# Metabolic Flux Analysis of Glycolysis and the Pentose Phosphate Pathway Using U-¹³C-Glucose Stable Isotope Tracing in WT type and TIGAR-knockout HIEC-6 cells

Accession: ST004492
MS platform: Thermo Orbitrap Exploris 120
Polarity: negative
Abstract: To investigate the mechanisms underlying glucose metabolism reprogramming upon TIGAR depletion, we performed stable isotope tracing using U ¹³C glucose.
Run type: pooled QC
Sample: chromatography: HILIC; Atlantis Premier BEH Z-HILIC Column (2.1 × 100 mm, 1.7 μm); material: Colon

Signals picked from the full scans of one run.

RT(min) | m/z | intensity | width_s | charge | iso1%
2.45 | 698.1537 | 2.6e4 | 2 | - | -
2.45 | 772.1553 | 2.4e4 | 5 | - | -
2.45 | 629.1747 | 2.4e4 | 4 | 1 | 47
2.45 | 852.2309 | 2.4e4 | 3 | - | -
2.45 | 694.2048 | 2.3e4 | 3 | - | -
2.45 | 628.1772 | 2.2e4 | 4 | - | -
2.45 | 853.2296 | 2.1e4 | 3 | - | -
2.45 | 399.2173 | 2.1e4 | 6 | - | -
2.46 | 531.1972 | 1.5e5 | 3 | 1 | 43
2.46 | 530.1991 | 8.5e4 | 3 | - | -
2.46 | 450.1212 | 7.6e4 | 3 | - | -
2.46 | 697.2266 | 4.8e4 | 3 | 1 | 63
2.46 | 683.2742 | 4.0e4 | 3 | - | -
2.46 | 459.1257 | 4.0e4 | 4 | - | -
2.46 | 441.1532 | 3.9e4 | 4 | - | -
2.46 | 606.1179 | 3.9e4 | 4 | - | -
2.46 | 684.2741 | 3.9e4 | 3 | 1 | 57
2.46 | 686.1976 | 3.7e4 | 4 | 1 | 53
2.46 | 770.2254 | 3.6e4 | 3 | 1 | 78
2.46 | 602.2712 | 3.4e4 | 3 | - | -
2.46 | 696.2317 | 3.3e4 | 3 | - | -
2.46 | 779.2309 | 3.3e4 | 3 | 1 | 50
2.46 | 850.3043 | 3.1e4 | 2 | 1 | 56
2.46 | 520.1666 | 2.9e4 | 5 | - | -
2.46 | 778.2334 | 2.7e4 | 3 | - | -
2.46 | 685.1995 | 2.6e4 | 4 | - | -
2.46 | 518.2433 | 2.6e4 | 3 | - | -
2.46 | 601.2731 | 2.4e4 | 2 | - | -
2.46 | 436.2403 | 2.3e4 | 3 | - | -
2.46 | 849.3078 | 2.3e4 | 3 | - | -
2.46 | 430.2230 | 2.3e4 | 3 | - | -
2.46 | 512.2262 | 2.2e4 | 3 | - | -
2.46 | 605.1211 | 2.2e4 | 4 | - | -
2.47 | 604.1935 | 9.9e4 | 3 | 1 | 39
2.47 | 603.1956 | 5.9e4 | 3 | - | -
2.47 | 476.1430 | 4.8e4 | 2 | 1 | 22
2.47 | 532.1230 | 2.7e4 | 5 | - | -
2.47 | 501.2144 | 2.7e4 | 5 | - | -
2.47 | 769.2296 | 2.6e4 | 3 | - | -
2.47 | 674.2682 | 2.5e4 | 2 | - | -
